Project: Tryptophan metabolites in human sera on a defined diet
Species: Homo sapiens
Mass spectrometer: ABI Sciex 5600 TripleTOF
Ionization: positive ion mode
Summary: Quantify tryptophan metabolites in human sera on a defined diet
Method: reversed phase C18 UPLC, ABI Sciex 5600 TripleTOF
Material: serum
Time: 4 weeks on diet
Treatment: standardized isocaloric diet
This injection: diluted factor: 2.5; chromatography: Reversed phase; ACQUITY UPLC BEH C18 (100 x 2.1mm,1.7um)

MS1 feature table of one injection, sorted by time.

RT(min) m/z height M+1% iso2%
7.67 81.076 2.2e2 - -
7.67 245.140 1.9e2 - -
7.67 111.125 1.2e2 - -
7.67 137.075 1.1e2 - -
7.67 225.280 1.1e2 - -
7.67 143.119 1.0e2 - -
7.71 272.063 3.0e2 - -
7.71 85.947 7.6e1 - -
7.71 188.073 5.7e1 - -
7.71 113.116 4.8e1 - -
7.74 295.182 3.4e2 - -
7.74 140.081 1.3e2 - -
7.74 186.239 9.6e1 - -
7.74 353.357 8.8e1 - -
7.74 99.957 8.4e1 - -
7.78 263.153 2.9e2 - -
7.78 225.134 2.0e2 - -
7.78 223.156 2.0e2 - -
7.78 205.081 1.8e2 - -
7.78 199.114 1.8e2 - -
7.78 103.964 7.2e1 - -
7.78 172.009 6.2e1 - -
7.82 239.152 4.5e2 - -
7.82 195.931 4.1e2 - -
7.82 100.964 3.3e2 - -
7.82 339.276 3.0e2 - -
7.82 219.197 2.7e2 - -
7.82 185.133 2.7e2 - -
7.82 203.072 2.2e2 - -
7.82 155.017 1.9e2 - -
7.82 177.105 1.8e2 - -
7.82 172.993 1.2e2 - -
7.82 116.985 1.2e2 - -
7.82 125.976 9.3e1 - -
7.82 341.195 8.5e1 - -
7.82 128.082 8.3e1 - -
7.82 108.053 7.6e1 - -
7.82 180.120 7.4e1 - -
7.82 144.078 6.6e1 - -
7.82 101.948 5.6e1 - -
7.86 271.182 5.7e2 - -
7.86 253.168 3.5e2 - -
7.86 72.942 1.7e2 - -
7.86 222.168 1.1e2 - -
7.86 145.967 1.0e2 - -
7.86 135.127 6.6e1 - -
7.86 135.091 6.2e1 - -
7.86 144.997 5.5e1 - -
7.86 75.950 4.9e1 - -
7.90 311.178 7.6e2 - -
7.90 139.123 6.8e2 - -
7.90 166.101 4.6e2 - -
7.90 197.138 2.0e2 - -
7.90 121.111 1.9e2 - -
7.90 223.119 1.7e2 - -
7.90 187.077 1.4e2 - -
7.90 120.091 1.4e2 - -
7.90 237.170 1.1e2 - -
7.90 277.171 9.4e1 - -
7.90 229.237 6.4e1 - -
7.94 312.249 8.1e2 - -
7.94 69.049 1.8e2 - -
7.94 213.168 1.2e2 - -
7.94 104.015 9.8e1 - -
7.94 161.111 7.7e1 - -
7.94 73.950 6.9e1 - -
7.94 68.998 5.6e1 - -
7.94 72.085 3.8e1 - -
8.01 126.974 3.0e2 - -
8.01 56.052 1.4e2 - -
8.01 325.198 9.9e1 - -
8.01 86.103 6.2e1 - -
8.01 90.952 5.9e1 - -
8.05 149.074 5.8e2 - -
8.05 145.943 5.1e2 - -
8.05 372.143 5.1e2 - -
8.05 279.186 4.0e2 - -
8.05 97.970 3.7e2 - -
8.05 114.980 3.4e2 - -
8.05 156.979 3.3e2 - -
8.05 186.974 3.3e2 - -
8.05 95.092 3.1e2 - -
8.05 171.161 2.8e2 - -
8.05 107.959 2.8e2 - -
8.05 53.847 2.1e2 - -
8.05 87.951 2.0e2 - -
8.05 234.005 1.6e2 - -
8.05 86.065 1.5e2 - -
8.05 178.140 1.4e2 - -
8.05 177.072 1.4e2 - -
8.05 74.065 1.4e2 - -
8.09 155.121 5.0e2 - -
8.09 383.306 4.2e2 - -
8.09 241.277 2.3e2 - -
8.09 353.356 1.9e2 - -
8.09 236.962 1.7e2 - -
8.09 375.240 1.5e2 - -
8.09 234.115 1.5e2 - -
8.09 261.159 1.5e2 - -
8.09 132.015 1.0e2 - -
